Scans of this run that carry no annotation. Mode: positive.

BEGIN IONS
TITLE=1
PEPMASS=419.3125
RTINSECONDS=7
57.074 4
59.059 4
71.088 12
85.101 4
88.113 10
121.028 4
127.086 2
127.144 10
141.141 2
149.025 62
167.034 11
171.927 2
210.889 2
235.138 5
240.908 5
253.948 5
256.964 3
275.159 13
293.166 19
293.182 8
298.954 7
298.960 5
336.171 5
336.191 5
363.181 5
377.210 23
419.316 100
END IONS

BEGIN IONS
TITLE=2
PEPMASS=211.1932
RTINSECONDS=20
88.109 100
END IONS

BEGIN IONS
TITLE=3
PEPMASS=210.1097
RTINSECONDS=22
55.054 1
59.052 3
87.045 1
88.981 4
104.995 1
109.038 1
117.097 2
126.070 4
127.955 2
128.074 1
149.004 1
150.004 1
175.090 1
193.143 11
210.111 100
END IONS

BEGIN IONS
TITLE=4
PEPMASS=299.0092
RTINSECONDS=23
130.937 6
135.002 100
186.998 8
217.002 13
217.047 4
217.080 70
217.105 15
221.053 6
243.063 4
255.013 3
255.133 3
258.088 5
299.009 63
END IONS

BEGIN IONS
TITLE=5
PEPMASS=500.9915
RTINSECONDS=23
104.993 18
128.956 9
172.982 12
186.995 46
254.983 20
255.067 21
268.997 100
315.134 5
322.921 10
336.992 11
337.089 5
337.133 5
351.000 5
365.163 5
418.980 19
418.998 30
419.080 14
432.997 17
440.978 21
441.195 17
END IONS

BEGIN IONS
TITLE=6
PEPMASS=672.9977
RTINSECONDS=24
262.982 33
344.983 100
426.984 11
508.997 51
590.983 7
612.939 10
672.990 47
END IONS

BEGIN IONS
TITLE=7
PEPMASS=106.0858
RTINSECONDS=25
60.046 4
61.031 10
64.020 7
65.031 3
70.067 36
88.077 37
106.088 100
END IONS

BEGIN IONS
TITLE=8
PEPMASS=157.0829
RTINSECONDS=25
74.061 3
98.068 1
98.978 5
139.090 9
157.084 100
END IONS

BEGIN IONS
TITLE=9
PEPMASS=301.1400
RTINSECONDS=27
88.113 18
100.112 3
128.956 6
132.932 5
180.979 100
187.001 5
188.996 13
195.017 6
214.154 23
240.911 4
241.035 12
242.139 5
250.971 7
255.152 7
266.185 7
267.003 9
283.047 7
283.173 6
284.177 3
284.190 15
284.278 15
END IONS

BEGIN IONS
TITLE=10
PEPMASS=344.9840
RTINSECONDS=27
88.113 7
98.986 7
104.991 8
164.924 4
181.011 8
229.114 4
230.106 4
238.978 4
244.130 6
252.005 7
252.052 5
259.148 4
262.981 42
284.977 5
285.061 5
328.004 11
328.020 9
328.078 100
328.211 4
344.987 34
END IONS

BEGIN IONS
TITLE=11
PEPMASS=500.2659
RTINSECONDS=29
59.057 3
88.114 6
102.130 4
105.071 18
114.091 13
117.087 4
121.066 9
175.134 4
267.122 4
374.958 5
387.179 99
440.088 5
440.109 3
483.344 17
500.265 100
END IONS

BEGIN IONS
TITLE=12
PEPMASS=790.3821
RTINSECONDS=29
105.070 6
267.122 8
387.180 100
404.207 53
790.378 22
END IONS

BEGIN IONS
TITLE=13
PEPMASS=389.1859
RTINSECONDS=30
69.036 2
79.056 1
93.072 1
103.055 2
105.070 44
106.074 28
107.078 5
121.064 5
122.069 4
129.054 2
267.121 2
268.121 2
269.122 2
283.105 1
372.324 3
389.186 100
END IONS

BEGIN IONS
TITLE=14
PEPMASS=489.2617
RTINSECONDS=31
100.114 5
101.110 8
102.129 100
103.088 34
103.132 25
389.188 3
END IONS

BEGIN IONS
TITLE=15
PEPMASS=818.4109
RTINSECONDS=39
119.086 9
281.139 5
387.181 24
404.207 12
415.212 100
432.240 46
818.410 31
END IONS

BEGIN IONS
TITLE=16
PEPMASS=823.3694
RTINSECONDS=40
409.162 25
437.194 100
823.365 34
END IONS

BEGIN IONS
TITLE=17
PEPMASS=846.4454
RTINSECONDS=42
119.087 9
281.138 5
415.213 100
432.239 46
846.443 32
END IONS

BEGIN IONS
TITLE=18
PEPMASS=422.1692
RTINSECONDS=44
105.071 29
121.065 5
285.090 5
405.147 100
422.173 17
END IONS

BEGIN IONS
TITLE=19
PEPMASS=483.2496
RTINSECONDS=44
69.047 27
88.114 3
97.074 1
119.088 16
135.079 5
230.245 3
256.260 2
258.980 1
281.140 3
284.175 2
295.118 2
360.807 1
415.210 23
415.230 8
422.224 2
465.193 1
466.384 1
483.249 100
END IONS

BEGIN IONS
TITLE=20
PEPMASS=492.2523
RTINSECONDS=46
88.113 44
102.130 12
251.049 13
307.109 16
363.174 46
409.252 2
419.230 27
431.952 2
475.298 56
492.253 100
END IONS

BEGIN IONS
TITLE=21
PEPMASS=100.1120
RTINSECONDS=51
53.042 6
55.058 100
83.087 98
100.114 99
END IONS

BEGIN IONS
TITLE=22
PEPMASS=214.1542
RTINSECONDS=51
85.043 11
88.111 6
112.969 4
113.036 43
113.949 8
127.036 7
127.085 22
155.077 20
155.088 4
172.975 6
172.991 11
197.129 68
214.153 100
END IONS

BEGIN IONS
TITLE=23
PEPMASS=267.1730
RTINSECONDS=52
84.086 21
98.982 72
104.987 23
137.112 27
149.011 19
168.105 10
184.144 83
184.177 100
207.125 33
225.133 23
END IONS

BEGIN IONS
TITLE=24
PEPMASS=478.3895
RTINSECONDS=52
88.074 4
88.112 93
478.384 100
END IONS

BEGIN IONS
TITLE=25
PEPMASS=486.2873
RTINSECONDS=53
88.112 11
100.114 18
105.071 1
341.011 2
387.184 5
399.247 3
399.274 2
426.197 3
469.217 4
486.286 100
END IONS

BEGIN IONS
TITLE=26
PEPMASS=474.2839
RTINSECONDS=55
59.064 4
88.078 1
88.113 27
111.050 1
119.085 3
135.077 1
161.133 6
175.110 1
263.133 1
281.134 1
323.183 2
415.206 3
439.242 3
457.206 1
457.255 11
457.393 1
474.281 100
END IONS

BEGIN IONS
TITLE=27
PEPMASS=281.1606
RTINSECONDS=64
57.072 5
58.076 4
84.081 6
88.111 6
98.978 13
100.982 4
104.999 6
123.036 5
123.056 3
127.086 9
138.031 5
141.110 3
149.024 43
150.026 64
151.029 100
155.062 5
158.998 12
159.033 4
161.000 4
161.038 5
180.063 4
196.142 5
197.111 8
198.121 14
198.153 5
202.055 10
203.052 9
206.091 4
207.088 7
221.130 4
222.118 11
239.152 14
239.165 4
239.189 5
263.249 4
264.137 6
END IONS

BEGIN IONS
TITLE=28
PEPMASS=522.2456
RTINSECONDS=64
105.071 21
119.050 5
129.055 3
265.096 5
265.111 6
385.160 10
385.176 3
399.136 5
505.224 100
522.246 49
END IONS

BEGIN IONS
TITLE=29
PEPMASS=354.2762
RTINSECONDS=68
88.113 100
127.084 4
175.136 4
185.097 5
252.170 5
337.225 11
337.301 8
354.276 52
END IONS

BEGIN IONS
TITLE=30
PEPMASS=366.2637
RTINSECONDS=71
88.113 100
279.093 22
366.265 31
END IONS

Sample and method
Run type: standard
Material: lipid standards
Method: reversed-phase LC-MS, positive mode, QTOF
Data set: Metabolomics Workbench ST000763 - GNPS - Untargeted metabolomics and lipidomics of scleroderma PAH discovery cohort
